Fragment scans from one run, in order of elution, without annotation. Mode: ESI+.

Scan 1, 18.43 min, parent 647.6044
441.296 = 100%; 385.204 = 22%; 592.304 = 22%; 566.361 = 21%; 443.330 = 19%; 442.342 = 19%; 591.426 = 18%; 347.211 = 18%; 586.072 = 18%; 604.198 = 18%; 599.990 = 16%; 453.116 = 16%; 440.934 = 15%; 527.409 = 15%; 290.936 = 15%; 590.211 = 14%; 311.061 = 13%; 601.245 = 13%; 558.185 = 12%; 282.928 = 12%; 640.773 = 12%; 477.022 = 12%; 639.272 = 12%; 391.303 = 11%; 583.460 = 11%; 536.496 = 11%; 600.946 = 11%; 386.186 = 11%

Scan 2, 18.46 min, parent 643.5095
198.046 = 100%; 599.244 = 86%; 624.326 = 83%; 612.387 = 75%; 580.209 = 72%; 537.334 = 70%; 567.959 = 56%; 638.085 = 51%; 542.599 = 51%; 569.351 = 51%; 541.367 = 43%; 626.154 = 42%; 624.993 = 41%; 639.992 = 36%; 591.272 = 35%; 562.366 = 33%; 472.107 = 33%; 622.272 = 32%; 544.609 = 31%; 598.096 = 30%; 526.085 = 29%; 367.053 = 27%; 589.522 = 27%; 491.411 = 27%; 403.991 = 26%; 601.116 = 25%; 427.365 = 25%; 479.117 = 24%

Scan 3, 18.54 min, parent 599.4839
499.116 = 100%; 349.206 = 99%; 432.116 = 94%; 518.929 = 88%; 590.054 = 87%; 581.182 = 81%; 322.021 = 78%; 522.773 = 73%; 493.209 = 66%; 575.226 = 64%; 580.900 = 64%; 539.554 = 63%; 272.928 = 62%; 588.272 = 60%; 583.210 = 59%; 518.445 = 56%; 574.557 = 56%; 586.958 = 55%; 569.709 = 53%; 551.826 = 53%; 553.468 = 51%; 510.991 = 44%; 551.996 = 42%; 582.274 = 40%; 586.460 = 36%; 543.272 = 36%; 541.115 = 35%; 539.142 = 35%

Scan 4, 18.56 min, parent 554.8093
327.096 = 100%; 473.267 = 77%; 455.193 = 76%; 456.116 = 71%; 326.231 = 69%; 491.223 = 63%; 519.026 = 61%; 467.710 = 50%; 539.180 = 46%; 536.185 = 46%; 428.959 = 42%; 537.184 = 39%; 474.335 = 38%; 411.459 = 37%; 494.370 = 35%; 212.804 = 35%; 421.178 = 33%; 536.405 = 32%; 364.716 = 31%; 532.806 = 27%; 512.240 = 27%; 381.116 = 25%; 449.147 = 25%; 436.053 = 24%; 442.116 = 24%; 529.407 = 23%; 245.107 = 23%; 506.555 = 23%

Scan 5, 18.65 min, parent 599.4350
577.488 = 100%; 352.772 = 90%; 461.928 = 78%; 349.147 = 69%; 573.022 = 62%; 415.241 = 60%; 554.707 = 55%; 538.365 = 53%; 579.991 = 52%; 521.305 = 47%; 512.276 = 46%; 564.054 = 45%; 365.147 = 42%; 583.179 = 42%; 252.084 = 40%; 565.303 = 39%; 501.991 = 39%; 499.749 = 38%; 498.994 = 38%; 332.022 = 37%; 470.991 = 37%; 518.271 = 33%; 493.209 = 31%; 542.274 = 31%; 524.086 = 31%; 506.491 = 30%; 566.115 = 30%; 575.178 = 29%

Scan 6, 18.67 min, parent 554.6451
546.155 = 100%; 361.889 = 99%; 456.066 = 83%; 326.185 = 75%; 489.085 = 74%; 244.055 = 69%; 518.772 = 66%; 508.213 = 65%; 456.990 = 59%; 327.228 = 54%; 543.678 = 52%; 496.701 = 51%; 455.188 = 49%; 419.178 = 49%; 496.195 = 48%; 392.209 = 46%; 425.991 = 42%; 450.931 = 41%; 511.303 = 40%; 495.079 = 39%; 523.461 = 38%; 535.678 = 37%; 550.647 = 36%; 229.200 = 35%; 337.053 = 34%; 477.991 = 32%; 457.188 = 28%; 473.241 = 27%

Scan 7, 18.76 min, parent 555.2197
455.202 = 100%; 525.845 = 77%; 456.174 = 44%; 511.295 = 43%; 539.744 = 29%; 552.803 = 26%; 495.029 = 26%; 457.452 = 25%; 412.899 = 23%; 533.834 = 23%; 433.085 = 22%; 397.086 = 22%; 536.161 = 20%; 532.491 = 19%; 492.367 = 19%; 478.928 = 19%; 343.147 = 19%; 325.997 = 18%; 493.117 = 16%; 539.116 = 16%; 528.151 = 15%; 327.059 = 15%; 526.343 = 15%; 173.085 = 15%; 451.241 = 15%; 524.459 = 15%; 424.189 = 15%; 327.311 = 14%

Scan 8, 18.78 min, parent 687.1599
668.313 = 100%; 643.249 = 87%; 660.648 = 67%; 668.685 = 63%; 638.738 = 48%; 614.180 = 46%; 644.713 = 44%; 284.928 = 33%; 413.303 = 31%; 644.522 = 31%; 663.897 = 30%; 621.622 = 27%; 649.899 = 26%; 381.803 = 26%; 676.365 = 25%; 348.804 = 24%; 603.679 = 21%; 670.491 = 21%; 632.210 = 21%; 669.254 = 20%; 614.679 = 20%; 613.178 = 20%; 660.913 = 19%; 605.777 = 18%; 403.116 = 18%; 456.118 = 18%; 633.990 = 16%; 600.241 = 15%

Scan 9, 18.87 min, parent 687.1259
665.584 = 100%; 666.277 = 96%; 665.919 = 75%; 646.431 = 75%; 669.117 = 56%; 626.178 = 55%; 303.991 = 54%; 660.571 = 52%; 648.491 = 50%; 606.709 = 47%; 669.526 = 40%; 573.459 = 38%; 668.718 = 38%; 671.366 = 38%; 587.522 = 37%; 582.396 = 35%; 666.509 = 31%; 342.303 = 31%; 294.897 = 30%; 663.715 = 29%; 668.036 = 27%; 553.274 = 25%; 657.491 = 24%; 657.911 = 22%; 672.428 = 20%; 667.740 = 19%; 390.053 = 19%; 310.209 = 18%

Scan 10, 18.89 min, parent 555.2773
496.242 = 100%; 454.923 = 95%; 503.553 = 93%; 352.116 = 72%; 550.178 = 67%; 509.333 = 64%; 515.889 = 62%; 475.272 = 57%; 334.866 = 56%; 509.022 = 53%; 443.459 = 52%; 411.024 = 49%; 533.741 = 43%; 539.307 = 41%; 510.222 = 36%; 507.834 = 35%; 539.928 = 34%; 498.118 = 33%; 283.116 = 32%; 488.908 = 31%; 386.116 = 29%; 367.963 = 29%; 546.710 = 29%; 537.121 = 27%; 512.146 = 26%; 455.224 = 25%; 518.865 = 25%; 244.865 = 25%

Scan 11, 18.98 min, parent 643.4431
472.171 = 100%; 606.835 = 43%; 616.648 = 41%; 624.491 = 31%; 625.024 = 30%; 626.341 = 30%; 626.127 = 30%; 596.053 = 29%; 596.648 = 29%; 571.178 = 28%; 512.241 = 26%; 266.959 = 22%; 524.273 = 22%; 598.209 = 22%; 614.209 = 21%; 472.959 = 17%; 600.210 = 17%; 253.022 = 16%; 435.178 = 16%; 438.772 = 16%; 627.084 = 15%; 612.584 = 12%; 494.118 = 11%; 511.084 = 10%; 526.084 = 10%; 547.739 = 9%; 432.083 = 8%; 620.961 = 8%

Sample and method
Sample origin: Fungi
Acquired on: amaZon X
Study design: Crude extracts of many fungal strains isolated from plant root endosphere were profiled by UPLC-ESI-MS/MS for chemotaxonomy. Each run is a different strain in pure culture.
Preparation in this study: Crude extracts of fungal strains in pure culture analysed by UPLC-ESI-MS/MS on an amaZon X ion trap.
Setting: root endosphere isolate
Material: crude extract of pure fungal culture
Method: UPLC-ESI-MS/MS, amaZon X
Study: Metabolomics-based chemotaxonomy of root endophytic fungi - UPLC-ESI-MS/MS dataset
